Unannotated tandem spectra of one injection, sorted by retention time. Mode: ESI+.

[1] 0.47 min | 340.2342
340.2383 999
323.2035 397
99.0445 384
323.1199 297
117.0955 126
305.2000 102
268.9859 64
240.1697 60
270.9629 32

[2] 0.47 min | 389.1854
389.1894 999
105.0719 347
106.0750 266
107.0778 93
121.0657 71
345.0125 34
283.1040 31
266.9469 23
263.0135 22
119.0483 20
122.0692 18
85.0290 17
69.0411 12

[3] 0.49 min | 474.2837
474.2816 999
88.1136 472
88.0765 141
387.1836 39

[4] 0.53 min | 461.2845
416.2152 999
74.0980 434
119.0859 421
120.0890 226
415.2115 130
135.0807 128
136.0839 85
75.1013 83
282.1421 66
398.2031 37
281.1331 35
388.1855 32
425.1275 30

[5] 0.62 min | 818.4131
415.2113 999
432.2372 447
387.1804 268
818.4124 264
404.2079 144
119.0856 124
281.1399 68
135.0810 34

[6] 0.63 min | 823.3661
437.1929 999
823.3654 292
409.1623 264

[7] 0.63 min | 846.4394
415.2122 999
432.2384 486
846.4376 301
119.0866 106
281.1388 61

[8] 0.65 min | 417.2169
417.2214 999
119.0865 656
120.0901 437
121.0938 140
91.0593 60
135.0781 43
137.0920 40
356.9221 32
135.0913 20
296.9064 20

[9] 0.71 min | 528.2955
528.2974 999
468.1383 715
415.2104 474
100.1120 266
119.0871 224
114.0943 154
394.0762 103
423.8979 76
415.2272 62
274.0313 61
260.0046 59
135.0875 57
216.0297 54
206.0105 53
88.1093 46
133.0976 42
113.9440 26
278.0315 26
107.0912 25
105.0677 25

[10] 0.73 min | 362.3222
362.3260 999
345.2554 109
172.9458 56
318.3043 46
242.2445 44
88.1140 36
163.0746 33
241.9906 31
279.1812 18
132.1031 18
265.1884 18
241.9703 17
242.0076 17
176.1329 15
164.0701 14
192.1240 10
80.9502 10
256.2635 10
169.0877 10
158.1042 9
95.0470 7
320.2121 7
301.9298 6
70.0669 6
260.9647 6
214.9816 5

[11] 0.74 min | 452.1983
434.8833 999
322.9152 224
452.2014 156
210.9512 142
98.9848 131
324.9142 89
208.9550 83
320.9223 67
212.9499 50

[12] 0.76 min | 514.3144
514.3163 999
415.2122 242
100.1134 146
119.0855 92
135.0801 23
281.1384 21
83.0868 16

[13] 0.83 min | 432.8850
432.8892 999
98.9847 511
415.2431 376
119.0865 376
415.2143 263
416.2085 251
135.0827 250
210.9469 250
105.0661 189
388.1942 145
322.9104 133
320.9149 66
80.9780 50
387.1896 36
322.9319 33
212.9495 27

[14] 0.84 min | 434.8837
434.8836 999
322.9150 275
98.9864 191
320.9136 155
374.8542 111
212.9470 98
250.9197 91
210.9614 42

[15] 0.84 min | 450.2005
432.8849 999
320.9211 144
322.9148 139
98.9851 128
433.1783 125
210.9501 115
208.9535 100
119.0854 66
450.2059 47

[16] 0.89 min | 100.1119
55.0574 999
100.1146 853
83.0876 814
53.0415 51

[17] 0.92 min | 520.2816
520.2758 999
88.1124 367
88.0778 23

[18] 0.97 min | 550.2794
550.2843 999
505.2289 365
105.0705 121
265.1052 108
399.1833 45
119.0498 43
385.1610 43
533.2446 30
129.0562 17
385.1807 13

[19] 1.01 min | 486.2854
486.2801 999
366.1473 648
100.1101 437
426.1885 231
136.9307 212
365.1469 183
260.0206 155
192.9925 133
425.9525 132
384.1444 125
426.0530 99
426.0734 99
88.1105 98
387.1789 94
253.0198 76
196.9432 67
105.0699 66
88.1148 65
387.1628 31
366.1887 31
310.0785 28
296.9511 28

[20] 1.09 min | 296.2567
149.0234 999
279.1576 252
296.2554 158
205.0853 117
57.0727 50
121.0309 31

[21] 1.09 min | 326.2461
267.1723 999
59.0625 561
98.9856 512
211.1086 346
155.0485 286
60.0639 209
309.2403 98
60.0821 70
88.1203 52
80.9745 49
57.0717 47
239.1402 43
229.2054 42

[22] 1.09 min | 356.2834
88.1128 999
356.2815 950
89.1173 479
290.1536 104

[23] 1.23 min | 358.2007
341.0945 999
256.9641 239
358.2016 121
313.1427 44
229.0414 41
247.0538 36
152.0612 33

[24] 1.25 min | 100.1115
55.0577 999
100.1140 807
83.0876 794

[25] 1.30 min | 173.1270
113.9502 999
154.9772 725
71.9415 238
173.1260 237
69.9634 186
112.9239 129
131.9631 72
104.9916 57
131.1203 48
54.9443 36
131.0844 32

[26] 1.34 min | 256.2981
256.2977 999
239.1390 972
154.9745 755
163.0744 657
113.9490 356
127.0858 260
105.0342 181
214.1508 142
196.9196 94
133.0854 85
155.0114 75
169.1036 73
195.9537 69
196.0017 69
197.1277 63
59.0541 60
215.0327 49
89.0627 49
197.0928 47
85.0386 43
77.0422 41
196.1465 38
117.0863 36
131.9608 33
154.1027 33
59.0599 31
84.0789 31
215.0389 30

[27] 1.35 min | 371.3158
59.0637 999
129.0523 278
88.1163 147
281.0460 126
128.9529 85
74.0978 81
186.0057 77
355.0786 59
129.0647 43
102.1256 38
354.3323 35

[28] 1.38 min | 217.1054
217.1034 999
98.9784 243
98.9739 213
175.9851 189
158.0128 176
55.0630 53

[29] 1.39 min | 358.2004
341.0933 999
256.9636 419
358.2047 342
196.9229 82
228.1033 71
341.1507 58
313.1496 55
149.0253 48
88.1128 44

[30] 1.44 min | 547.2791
547.2808 999
59.0637 158
530.3706 73
403.2318 38
426.9378 20
119.0827 18
292.2376 16
248.2106 15
424.9963 15
315.1846 13
247.2009 12
133.0848 11
177.1115 10
404.2323 10
530.3963 5

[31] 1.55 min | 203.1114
83.0002 999
143.0548 986
101.0069 377
161.9676 191
128.9501 170
77.0396 132
141.0861 89
101.9659 76
101.0145 66
186.0461 51
102.9538 38

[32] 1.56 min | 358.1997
341.0933 999
256.9672 247
358.2004 190
152.0606 50
313.1452 44
229.0396 31

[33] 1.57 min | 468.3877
468.3839 999
283.1723 582
133.0835 128
367.2001 124
89.0600 122
451.3760 86
451.3422 69
177.1060 65
325.2100 58
407.8703 33

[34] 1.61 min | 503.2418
503.2467 999
119.0850 251
336.8839 100
105.0709 74
354.9415 61
383.1885 43
380.8671 21

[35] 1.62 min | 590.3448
590.3445 999
88.1131 302
530.1644 31
493.4062 18
503.2483 10

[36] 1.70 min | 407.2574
407.2597 999
155.0089 244
284.9183 175
344.9535 144
346.9812 113
282.0559 102
214.9496 101
224.0602 90
241.0603 89
303.0125 80
98.9821 69
222.8762 69
196.9027 65
286.9099 59
240.9212 54
347.0019 43
284.9469 39
222.8924 34
95.0853 22
57.0717 17
199.0107 16

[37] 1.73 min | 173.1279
113.9490 999
154.9776 862
69.9630 379
173.1314 265
71.9408 253
154.9313 157
131.9575 145
112.9208 134
112.9703 80
54.9384 56
113.9693 54
99.0650 50

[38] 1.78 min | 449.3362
449.3412 999
59.0622 515
326.9376 87
407.2329 73
133.0919 55
121.1025 53
84.0869 22
284.9530 20

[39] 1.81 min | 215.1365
113.9514 999
154.9768 769
131.9613 117
174.0072 117
173.1282 89
215.1404 79
154.9297 69
71.9425 61
196.9463 40
112.9192 36
89.0408 35
69.9610 33
172.9824 32

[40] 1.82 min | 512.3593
512.3618 999
184.0732 330
185.0760 148
186.0773 109
494.3521 56
327.2015 23
125.0004 14
104.1087 11

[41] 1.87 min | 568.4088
510.3545 999
184.0732 144
568.4073 129
492.3442 77

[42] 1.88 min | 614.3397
532.3372 999
614.3365 854
473.2615 376
451.2189 288
554.3157 103
511.2285 52
104.1068 50
327.2888 36

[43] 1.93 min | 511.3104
184.0734 999
493.3480 538
185.0761 319
104.1076 208
124.9998 74
105.1111 59
328.2926 58
86.0972 47

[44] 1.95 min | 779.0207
532.3391 999
779.0230 424
516.3660 326
473.2751 311
533.3557 144
457.3132 33
104.1069 32

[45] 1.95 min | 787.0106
532.3361 999
473.2627 244
787.0029 145

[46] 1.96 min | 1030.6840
1030.6855 999
1019.6997 122
510.3560 43
532.3374 25
776.0118 9
938.5774 6
492.3413 5
524.3726 5

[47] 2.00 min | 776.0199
532.3370 999
510.3553 753
776.0137 425
473.2635 191
492.3415 75
184.0729 53
104.1077 42

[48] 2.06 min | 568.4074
510.3549 999
184.0726 137
568.4072 129
492.3445 68

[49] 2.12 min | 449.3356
449.3406 999
59.0626 680
238.9487 72
328.8898 63
266.9931 57
88.1105 33

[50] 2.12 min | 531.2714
531.2748 999
119.0869 438
133.0657 120
397.2037 66
237.1630 41
397.1939 39
171.1236 34
104.1079 27
307.1177 23
91.0520 19
85.0285 18

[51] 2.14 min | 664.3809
647.3607 999
664.3857 565
535.2326 258
517.2308 150
295.1172 65
591.2905 55
407.2392 51
573.2807 45
259.1683 39
105.0681 38
119.0498 37
265.1055 35
527.2917 31

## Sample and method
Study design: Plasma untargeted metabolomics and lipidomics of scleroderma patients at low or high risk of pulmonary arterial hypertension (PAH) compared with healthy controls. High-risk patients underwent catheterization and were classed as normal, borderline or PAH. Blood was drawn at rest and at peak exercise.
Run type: standard
Material: lipid standards
Method: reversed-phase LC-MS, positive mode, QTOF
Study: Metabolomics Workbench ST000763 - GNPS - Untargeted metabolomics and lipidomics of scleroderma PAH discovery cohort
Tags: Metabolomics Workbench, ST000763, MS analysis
